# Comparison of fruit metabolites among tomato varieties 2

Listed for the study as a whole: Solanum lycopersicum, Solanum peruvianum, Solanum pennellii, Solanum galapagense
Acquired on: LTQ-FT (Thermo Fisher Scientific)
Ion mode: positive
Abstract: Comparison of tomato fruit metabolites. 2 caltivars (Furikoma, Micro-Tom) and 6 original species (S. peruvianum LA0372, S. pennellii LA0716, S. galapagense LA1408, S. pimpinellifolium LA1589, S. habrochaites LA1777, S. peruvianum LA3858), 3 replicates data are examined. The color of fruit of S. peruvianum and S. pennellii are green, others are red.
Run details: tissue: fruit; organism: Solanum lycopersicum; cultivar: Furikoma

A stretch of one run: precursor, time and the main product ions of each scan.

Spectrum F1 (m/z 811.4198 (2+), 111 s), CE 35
666.121:8 679.853:7 680.468:35 722.799:11 723.488:6 736.912:100 737.902:5 788.452:18 793.829:6 802.133:5 1066.414:6 1164.362:5 1165.468:16 1166.562:5

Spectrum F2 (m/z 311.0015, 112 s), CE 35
178.067:5 203.131:8 203.998:7 205.029:10 209.165:6 210.067:6 245.091:24 246.122:10 247.072:50 248.070:8 268.027:13 268.977:33 282.027:11 283.047:100

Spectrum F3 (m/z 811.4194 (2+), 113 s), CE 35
666.464:12 680.214:43 680.866:9 722.955:16 736.945:100 737.885:6 788.424:21 793.726:8 995.523:4 1066.529:8 1164.536:8 1165.496:16 1166.520:6 1222.554:6

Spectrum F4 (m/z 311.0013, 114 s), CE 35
203.085:7 204.068:7 205.028:13 209.189:6 210.079:8 245.094:31 246.109:10 247.063:62 248.090:8 267.964:13 269.043:36 282.214:13 283.046:100

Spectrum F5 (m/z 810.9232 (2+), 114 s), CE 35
666.025:23 680.035:81 722.255:13 723.038:12 727.598:8 736.282:100 737.014:85 788.066:27 788.956:8 793.533:9 1065.414:14 1164.458:25 1165.518:18 1221.468:10

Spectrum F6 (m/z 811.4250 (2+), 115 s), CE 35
666.564:14 680.231:51 681.013:15 723.006:16 728.246:6 736.775:100 737.464:35 788.493:23 794.054:10 1066.439:6 1164.458:11 1165.447:17 1166.550:7 1222.511:9

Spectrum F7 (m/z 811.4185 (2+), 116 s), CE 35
666.363:18 680.223:46 681.005:14 722.977:14 736.753:100 737.516:32 788.542:22 793.325:5 794.126:7 1066.366:8 1164.486:8 1165.524:20 1166.475:5 1222.561:8

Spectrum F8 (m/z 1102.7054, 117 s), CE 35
339.245:8 485.266:25 486.206:18 607.467:10 608.394:12 647.275:22 648.296:29 665.236:71 666.384:100 746.409:7 892.321:8 893.324:9 1044.266:15 1084.537:34

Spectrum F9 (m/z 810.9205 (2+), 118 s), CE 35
665.838:9 679.796:29 680.436:26 722.606:16 736.612:100 787.837:12 788.573:10 793.159:7 1065.401:9 1066.413:5 1164.433:19 1165.480:9 1221.536:8 1222.602:6

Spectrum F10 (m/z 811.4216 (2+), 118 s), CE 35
666.265:11 680.218:53 680.960:16 723.054:17 728.200:7 736.786:100 737.482:34 788.557:22 793.721:13 794.616:6 1164.504:9 1165.460:15 1166.584:6 1222.556:7

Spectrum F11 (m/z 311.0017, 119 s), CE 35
202.988:7 203.978:6 204.931:12 209.194:5 210.158:6 245.084:29 246.113:11 247.081:51 248.046:8 267.932:10 268.891:27 282.902:100

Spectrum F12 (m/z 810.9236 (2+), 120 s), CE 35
665.827:12 666.449:8 679.825:49 680.576:51 722.400:16 723.167:16 736.287:98 736.993:100 788.090:32 793.248:14 1065.478:15 1164.536:33 1165.585:18 1221.422:11

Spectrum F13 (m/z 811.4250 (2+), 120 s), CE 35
666.281:17 680.268:59 680.998:19 722.817:12 728.112:9 736.808:100 737.470:43 788.492:27 793.675:11 1066.517:8 1164.485:11 1165.537:20 1166.603:9 1222.491:9

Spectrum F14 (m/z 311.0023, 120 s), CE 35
178.082:5 203.004:9 203.958:8 205.077:14 209.116:7 210.130:6 245.039:30 246.182:11 247.065:58 248.130:10 267.922:14 269.009:43 282.017:12 282.984:100

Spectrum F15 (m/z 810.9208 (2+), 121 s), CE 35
666.071:13 680.015:49 680.937:5 722.534:12 727.640:6 736.560:100 737.406:11 788.014:13 793.195:9 1065.426:7 1164.523:15 1165.568:9 1221.465:7 1222.481:5

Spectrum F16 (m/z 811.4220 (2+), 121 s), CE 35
666.538:15 680.226:54 680.989:15 722.972:15 728.148:6 736.779:100 737.484:31 788.561:22 793.645:10 1065.397:5 1066.396:7 1164.482:7 1165.515:18 1222.510:7

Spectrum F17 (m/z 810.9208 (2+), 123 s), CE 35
666.086:25 680.067:85 680.926:12 722.656:29 728.052:8 736.326:100 736.950:97 787.829:19 788.560:19 793.247:14 1065.474:17 1164.544:26 1165.594:17 1221.479:16

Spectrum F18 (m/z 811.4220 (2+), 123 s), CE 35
666.158:13 679.966:24 680.585:33 722.784:12 736.743:100 737.445:27 788.511:17 793.255:7 794.014:6 1066.465:6 1164.614:13 1165.520:14 1166.496:5 1222.556:7

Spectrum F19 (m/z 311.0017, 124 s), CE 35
201.999:4 202.997:7 204.018:9 205.000:16 209.170:6 210.176:7 245.036:31 246.164:11 247.064:63 248.065:10 267.961:14 269.024:33 282.131:12 283.065:100

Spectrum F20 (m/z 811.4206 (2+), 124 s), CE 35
666.173:9 680.390:48 722.992:13 728.046:6 736.962:100 788.547:19 793.648:7 802.240:5 1066.462:5 1164.506:7 1165.605:18 1166.659:6 1222.521:7

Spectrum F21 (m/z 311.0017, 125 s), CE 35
201.995:4 202.975:8 204.026:6 205.004:14 209.177:7 210.146:7 245.082:28 246.088:10 247.063:61 248.080:9 268.035:13 269.048:29 282.193:14 283.045:100

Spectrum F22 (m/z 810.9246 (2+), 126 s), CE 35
666.050:22 680.174:82 722.666:20 736.291:100 737.002:89 788.125:28 788.969:7 793.063:8 994.417:7 1065.395:11 1164.480:25 1165.524:13 1221.465:9 1222.440:9

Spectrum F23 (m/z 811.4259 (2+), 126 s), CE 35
666.429:12 680.248:48 681.045:15 723.000:16 736.787:100 737.438:32 788.480:21 793.623:11 1065.487:4 1066.517:8 1164.592:10 1165.485:18 1166.451:6 1222.484:6

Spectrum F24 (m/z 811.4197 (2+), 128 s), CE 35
666.198:13 680.216:53 681.005:14 722.946:15 736.730:100 737.435:51 788.599:30 793.817:7 802.054:7 1066.479:9 1164.497:10 1165.493:20 1166.435:8 1222.484:10

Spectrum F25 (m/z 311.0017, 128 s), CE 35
177.003:5 203.019:8 204.054:7 204.955:15 209.151:5 210.095:5 245.027:25 246.031:12 247.018:59 248.151:8 267.953:15 268.943:38 282.136:15 282.976:100

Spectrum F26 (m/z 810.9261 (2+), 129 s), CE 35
666.029:14 680.053:47 681.025:4 722.553:10 727.662:4 736.524:100 737.371:6 788.091:16 793.168:6 1065.429:6 1164.563:16 1165.507:8 1221.465:7 1222.486:5

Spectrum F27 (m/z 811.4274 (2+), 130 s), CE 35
666.211:8 680.258:32 680.994:9 722.825:9 736.954:100 788.323:13 793.669:8 1066.496:5 1164.467:6 1165.489:11 1166.581:4 1222.551:5

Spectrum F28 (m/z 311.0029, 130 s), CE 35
203.076:7 203.989:6 204.985:12 209.135:5 210.212:5 245.112:27 246.015:11 247.039:56 248.036:9 268.000:13 269.010:32 282.131:11 283.015:100

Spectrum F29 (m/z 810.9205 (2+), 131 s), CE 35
666.004:13 679.829:33 680.477:31 722.502:10 727.476:4 736.558:100 737.354:12 788.094:20 793.224:9 1065.447:9 1164.537:19 1165.578:10 1221.477:7 1222.440:5

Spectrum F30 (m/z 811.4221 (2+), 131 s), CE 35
666.236:17 680.199:53 680.962:14 722.962:15 728.110:8 736.731:100 737.425:39 788.523:26 793.396:6 794.024:8 1066.480:9 1164.674:9 1165.563:18 1222.584:9

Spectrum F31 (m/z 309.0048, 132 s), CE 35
174.977:4 176.031:6 181.142:4 202.025:12 203.061:21 209.064:7 210.084:8 244.161:14 245.072:80 246.184:14 265.926:13 266.909:33 280.009:9 281.014:100

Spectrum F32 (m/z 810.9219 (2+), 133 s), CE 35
666.021:14 680.023:49 681.030:5 722.607:15 736.561:100 737.464:7 787.807:10 788.488:12 793.268:8 1065.431:7 1164.523:16 1165.514:10 1221.512:7 1222.533:5

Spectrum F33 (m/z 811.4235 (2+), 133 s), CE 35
666.491:20 679.767:10 680.448:54 723.102:17 736.825:100 737.531:25 788.563:19 794.200:9 802.036:5 1065.307:5 1066.373:9 1164.473:8 1165.525:22 1222.537:8

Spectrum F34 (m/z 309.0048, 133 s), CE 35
175.148:5 176.022:5 202.012:11 203.106:23 209.148:11 210.217:8 244.175:13 245.093:91 246.040:15 265.968:14 266.908:38 280.185:18 281.043:100

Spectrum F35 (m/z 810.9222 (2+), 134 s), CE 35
666.025:12 680.032:49 722.579:12 727.674:5 736.553:100 737.367:9 787.760:9 788.533:12 793.168:7 1065.459:8 1164.490:14 1165.518:10 1221.481:8 1222.543:5

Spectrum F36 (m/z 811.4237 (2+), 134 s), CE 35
666.402:17 679.873:14 680.516:47 722.812:14 728.491:5 736.754:100 737.484:35 788.588:21 793.981:11 1066.460:8 1164.539:9 1165.526:21 1166.523:6 1222.538:8

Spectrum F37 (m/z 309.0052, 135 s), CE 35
174.926:5 176.033:5 202.022:9 202.992:23 209.091:8 210.167:10 244.152:12 245.095:86 246.058:16 265.897:9 266.914:32 280.163:12 280.989:100

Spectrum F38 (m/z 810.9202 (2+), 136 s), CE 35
666.076:16 679.994:55 680.849:9 722.551:14 727.857:8 736.556:100 737.390:14 787.845:13 788.468:8 793.243:9 1065.454:8 1164.487:16 1165.446:9 1221.589:6

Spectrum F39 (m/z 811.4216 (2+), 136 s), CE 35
666.193:15 680.210:48 680.920:23 722.782:16 723.510:7 736.751:100 737.487:34 788.541:30 794.035:8 1066.478:8 1164.457:8 1165.432:18 1166.412:7 1222.509:10

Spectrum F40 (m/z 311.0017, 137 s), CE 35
201.965:4 202.970:8 204.029:8 205.045:14 209.140:5 210.199:7 245.062:29 246.131:13 247.086:57 248.139:8 267.895:12 268.941:38 282.114:16 282.982:100

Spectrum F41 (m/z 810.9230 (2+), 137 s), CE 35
665.782:7 666.495:6 679.818:27 680.433:22 722.360:7 723.039:7 727.620:5 736.617:100 788.070:16 793.547:6 1065.460:7 1164.503:16 1165.509:9 1221.508:7

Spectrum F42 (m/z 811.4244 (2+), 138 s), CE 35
666.497:13 680.198:46 680.928:24 723.056:16 728.245:6 736.777:100 737.459:33 788.577:22 793.675:13 1066.489:8 1164.577:8 1165.521:22 1166.529:5 1222.564:7

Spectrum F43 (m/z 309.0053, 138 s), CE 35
175.064:5 176.074:7 202.002:10 202.968:17 209.158:10 210.071:8 244.030:10 245.085:88 246.067:12 265.961:11 266.966:36 280.000:10 280.999:100

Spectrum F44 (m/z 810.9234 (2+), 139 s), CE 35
665.972:11 680.057:50 680.918:8 722.620:12 736.552:100 737.381:9 788.103:16 793.184:7 994.427:4 1065.515:6 1164.519:17 1165.614:9 1221.498:9

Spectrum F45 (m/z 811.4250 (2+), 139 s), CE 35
666.421:16 680.309:52 681.068:13 722.864:13 736.823:100 737.534:21 788.345:19 789.001:9 793.643:9 1066.483:9 1164.552:9 1165.480:18 1166.377:6 1222.638:8

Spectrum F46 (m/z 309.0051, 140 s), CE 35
174.902:5 175.925:6 201.998:11 203.025:20 209.092:8 210.096:11 244.104:12 245.065:88 246.121:13 265.976:11 266.995:29 280.215:16 281.050:100

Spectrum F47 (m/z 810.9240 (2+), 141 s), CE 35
666.056:14 680.060:54 722.602:15 727.932:7 736.560:100 737.439:7 788.078:19 793.203:8 1065.484:7 1066.494:4 1164.495:17 1165.528:10 1221.534:8 1222.539:5

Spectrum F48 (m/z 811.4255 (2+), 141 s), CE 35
666.159:12 680.187:52 680.984:12 722.744:12 736.766:100 737.501:21 788.304:18 789.058:6 793.593:12 1065.358:6 1066.470:5 1164.450:9 1165.495:16 1222.522:10

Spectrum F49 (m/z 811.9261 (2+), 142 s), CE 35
666.184:6 666.886:14 680.225:24 680.984:39 722.834:8 723.575:11 736.688:39 737.426:100 788.816:20 789.549:8 794.151:11 1165.568:10 1166.516:14 1223.505:7

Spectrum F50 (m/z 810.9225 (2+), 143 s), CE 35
666.018:19 680.032:85 680.877:9 722.385:14 723.059:11 727.932:8 736.277:100 737.043:76 788.115:31 793.488:12 1065.491:10 1164.502:28 1165.517:18 1221.529:13

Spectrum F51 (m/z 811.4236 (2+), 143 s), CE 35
666.178:11 667.163:5 680.190:50 680.913:17 722.790:12 728.117:6 736.777:100 737.468:38 788.757:20 793.988:9 1066.461:7 1164.478:7 1165.526:19 1222.627:11

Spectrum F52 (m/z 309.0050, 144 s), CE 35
174.874:5 176.003:6 201.953:10 202.978:19 209.085:7 210.160:10 244.065:9 245.104:82 246.174:12 265.946:12 266.961:34 280.022:14 281.022:100

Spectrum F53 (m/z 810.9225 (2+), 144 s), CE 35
666.011:19 680.018:83 680.904:9 722.601:20 736.382:100 737.029:68 788.073:34 793.141:10 994.441:7 1065.507:11 1066.464:7 1164.510:27 1165.506:14 1221.453:12

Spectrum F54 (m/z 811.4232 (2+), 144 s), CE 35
666.181:9 666.831:4 680.373:49 722.961:13 728.129:5 736.907:100 788.269:11 789.001:5 793.694:7 1066.498:5 1164.534:6 1165.562:14 1166.557:5 1222.527:6

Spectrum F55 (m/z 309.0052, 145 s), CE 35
174.986:5 176.060:5 201.980:11 203.041:21 209.108:6 210.233:8 244.020:9 245.029:87 246.137:15 265.924:11 267.033:32 280.057:12 281.037:100

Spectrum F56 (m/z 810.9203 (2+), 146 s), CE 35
666.081:13 680.012:51 680.918:5 722.592:14 728.053:5 736.579:100 737.456:8 788.137:18 793.142:6 994.380:5 1065.418:8 1164.501:18 1165.559:8 1221.491:6

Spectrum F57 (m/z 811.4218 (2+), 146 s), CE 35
666.360:16 680.238:54 680.994:16 722.714:12 728.118:6 736.741:100 737.418:40 788.543:25 793.785:11 1066.489:10 1164.483:6 1165.535:22 1166.476:7 1222.479:9

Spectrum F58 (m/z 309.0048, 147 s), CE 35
175.048:5 176.119:4 202.100:11 203.015:19 209.069:6 210.095:9 244.123:16 245.040:90 246.103:14 266.037:15 267.007:32 280.095:11 281.038:100 282.059:4

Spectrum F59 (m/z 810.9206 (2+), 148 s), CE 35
666.027:15 679.802:31 680.476:31 722.370:9 723.113:8 727.569:5 736.525:100 737.377:10 788.106:22 793.176:11 1065.409:7 1164.499:19 1165.508:11 1221.534:7

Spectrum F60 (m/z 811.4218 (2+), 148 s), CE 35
666.195:14 680.244:53 681.033:11 722.961:18 736.758:100 737.446:29 788.474:19 794.013:7 1065.370:5 1066.456:6 1164.615:12 1165.544:15 1166.548:6 1222.536:6
